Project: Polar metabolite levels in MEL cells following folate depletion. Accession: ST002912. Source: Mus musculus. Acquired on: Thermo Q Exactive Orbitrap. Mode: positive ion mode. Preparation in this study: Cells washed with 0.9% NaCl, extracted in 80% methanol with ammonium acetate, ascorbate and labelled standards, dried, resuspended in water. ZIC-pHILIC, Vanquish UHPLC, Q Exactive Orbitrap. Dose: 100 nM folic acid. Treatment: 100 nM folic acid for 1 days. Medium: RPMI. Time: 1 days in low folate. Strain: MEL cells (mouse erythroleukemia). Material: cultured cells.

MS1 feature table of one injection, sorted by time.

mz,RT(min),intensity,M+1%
370.294,1.74,2.2e5,-
452.394,1.74,2.1e5,-
407.354,1.74,1.8e5,-
533.384,1.74,1.6e5,-
405.356,1.74,1.6e5,-
496.420,1.74,1.5e5,-
391.073,1.74,1.5e5,-
292.284,1.74,1.3e5,-
291.193,1.74,1.3e5,-
384.772,1.74,1.2e5,-
528.410,1.74,1.2e5,-
404.220,1.74,1.1e5,-
361.234,1.74,1.1e5,-
409.184,1.74,1.1e5,-
458.347,1.75,1.6e5,17
648.422,1.76,6.7e5,-
464.431,1.76,5.5e5,-
364.341,1.76,5.1e5,10
530.287,1.76,5.0e5,28
399.394,1.76,4.8e5,-
816.639,1.76,4.7e5,-
89.842,1.76,4.1e5,-
524.298,1.76,4.0e5,-
86.951,1.76,3.8e5,-
702.539,1.76,3.8e5,-
84.731,1.76,3.8e5,-
406.352,1.76,3.4e5,-
528.272,1.76,3.2e5,-
694.564,1.76,3.2e5,-
89.618,1.76,3.0e5,-
424.363,1.76,2.9e5,-
662.438,1.76,2.8e5,-
437.312,1.76,2.7e5,-
354.336,1.76,2.6e5,-
417.357,1.76,2.5e5,14
532.385,1.76,2.5e5,-
72.081,1.76,2.3e5,-
294.206,1.76,2.2e5,-
397.378,1.76,2.1e5,-
548.334,1.76,2.0e5,-
729.590,1.76,2.0e5,-
344.315,1.76,1.8e5,-
438.378,1.76,1.8e5,-
368.300,1.76,1.6e5,-
432.368,1.76,1.5e5,-
495.361,1.76,1.5e5,-
287.148,1.76,1.5e5,-
507.290,1.76,1.4e5,-
527.317,1.76,1.4e5,-
424.326,1.77,5.6e4,-
622.406,1.79,4.7e5,-
636.422,1.79,4.1e5,-
363.310,1.79,4.0e5,10
508.303,1.79,2.8e5,-
366.321,1.79,2.8e5,-
819.609,1.79,2.7e5,-
409.280,1.79,2.7e5,11
358.367,1.79,2.1e5,-
415.211,1.79,2.1e5,-
313.143,1.79,2.0e5,-
488.358,1.79,2.0e5,-
319.283,1.79,1.9e5,-
322.295,1.79,1.8e5,-
440.358,1.79,1.6e5,-
415.389,1.79,1.5e5,-
378.321,1.79,1.5e5,-
322.185,1.79,1.5e5,-
377.326,1.79,1.3e5,-
370.331,1.79,1.3e5,-
438.315,1.79,1.3e5,-
306.300,1.79,1.2e5,-
532.303,1.79,1.2e5,-
322.237,1.79,1.2e5,-
386.326,1.79,1.2e5,-
392.373,1.79,6.4e4,-
327.008,1.81,6.9e5,5
550.351,1.81,6.2e5,-
332.206,1.81,5.4e5,-
372.066,1.81,4.1e5,9
463.418,1.81,3.1e5,-
392.254,1.81,3.1e5,-
359.203,1.81,2.8e5,-
627.533,1.81,2.7e5,-
343.187,1.81,2.6e5,-
603.534,1.81,2.3e5,-
376.059,1.81,2.0e5,-
358.200,1.81,1.8e5,-
490.375,1.81,1.8e5,20
341.304,1.81,1.7e5,-
335.279,1.81,1.7e5,-
432.237,1.81,1.7e5,-
320.315,1.81,1.6e5,-
422.290,1.81,1.6e5,-
310.222,1.81,1.5e5,-
396.331,1.81,1.5e5,-
324.274,1.81,1.4e5,-
337.314,1.81,1.3e5,-
420.217,1.81,1.2e5,-
510.435,1.81,1.2e5,-
402.225,1.81,1.1e5,-
522.319,1.82,3.3e5,20
422.383,1.82,3.1e5,-
406.295,1.82,6.1e4,-
382.295,1.82,5.6e4,-
356.352,1.84,6.4e5,-
568.339,1.84,6.2e5,-
601.335,1.84,5.8e5,-
356.243,1.84,5.6e5,22
599.319,1.84,5.5e5,-
374.062,1.84,5.0e5,-
675.542,1.84,4.6e5,-
311.185,1.84,4.6e5,-
279.158,1.84,3.8e5,-
316.320,1.84,3.4e5,-
350.326,1.84,3.3e5,-
460.269,1.84,3.2e5,39
700.525,1.84,2.9e5,-
666.433,1.84,2.7e5,-
496.302,1.84,2.4e5,-
547.358,1.84,2.4e5,-
499.286,1.84,2.1e5,-
294.227,1.84,2.1e5,-
400.305,1.84,2.0e5,-
293.196,1.84,1.8e5,-
413.323,1.84,1.7e5,-
380.279,1.84,1.6e5,-
371.316,1.84,1.6e5,-
636.495,1.84,1.5e5,-
506.287,1.84,1.5e5,-
400.397,1.84,1.5e5,-
357.166,1.84,1.5e5,-
356.279,1.84,1.5e5,-
453.397,1.84,1.5e5,-
462.397,1.84,1.4e5,-
467.332,1.84,1.4e5,-
322.258,1.84,1.4e5,-
480.272,1.84,1.3e5,-
432.251,1.84,1.3e5,-
525.302,1.84,1.3e5,-
305.268,1.84,1.3e5,-
550.386,1.86,5.9e5,39
290.141,1.86,4.9e5,-
344.219,1.86,4.1e5,-
814.686,1.86,4.1e5,-
256.180,1.86,4.0e5,-
759.603,1.86,4.0e5,-
324.216,1.86,2.7e5,9
391.230,1.86,2.4e5,-
288.253,1.86,2.3e5,-
381.340,1.86,2.2e5,-
464.313,1.86,2.1e5,-
331.001,1.86,2.1e5,-
330.263,1.86,2.1e5,-
316.211,1.86,2.0e5,-
360.310,1.86,1.9e5,-
524.335,1.86,1.4e5,-
350.217,1.86,1.3e5,-
340.293,1.86,1.3e5,-
465.343,1.86,1.3e5,-
372.274,1.86,1.2e5,-
454.373,1.86,1.2e5,-
496.308,1.86,1.2e5,-
305.178,1.86,1.1e5,-
278.232,1.86,1.1e5,-
362.326,1.86,1.1e5,-
311.148,1.86,1.0e5,-
370.222,1.86,1.0e5,-
494.360,1.86,2.5e5,-
279.180,1.86,6.2e4,-
87.398,1.88,7.1e5,-
785.649,1.88,4.9e5,-
352.305,1.88,3.4e5,-
526.313,1.88,3.3e5,-
394.352,1.88,3.2e5,-
378.357,1.88,3.1e5,12
172.133,1.88,2.5e5,-
372.238,1.88,2.5e5,-
506.360,1.88,2.4e5,-
536.371,1.88,2.3e5,15
573.303,1.88,2.2e5,-
838.556,1.88,2.0e5,-
289.293,1.88,2.0e5,-
511.359,1.88,2.0e5,-
455.296,1.88,1.9e5,-
482.404,1.88,1.9e5,-
425.302,1.88,1.7e5,-
538.350,1.88,1.7e5,-
349.294,1.88,1.3e5,-
374.289,1.88,1.3e5,-
324.237,1.88,1.3e5,-
376.234,1.88,1.3e5,-
526.293,1.88,1.2e5,-
288.216,1.88,1.2e5,-
527.379,1.88,1.2e5,-
307.247,1.88,1.1e5,-
452.313,1.89,5.3e4,-
546.355,1.91,5.7e5,-
581.308,1.91,5.2e5,-
329.279,1.91,5.0e5,9
570.355,1.91,4.9e5,-
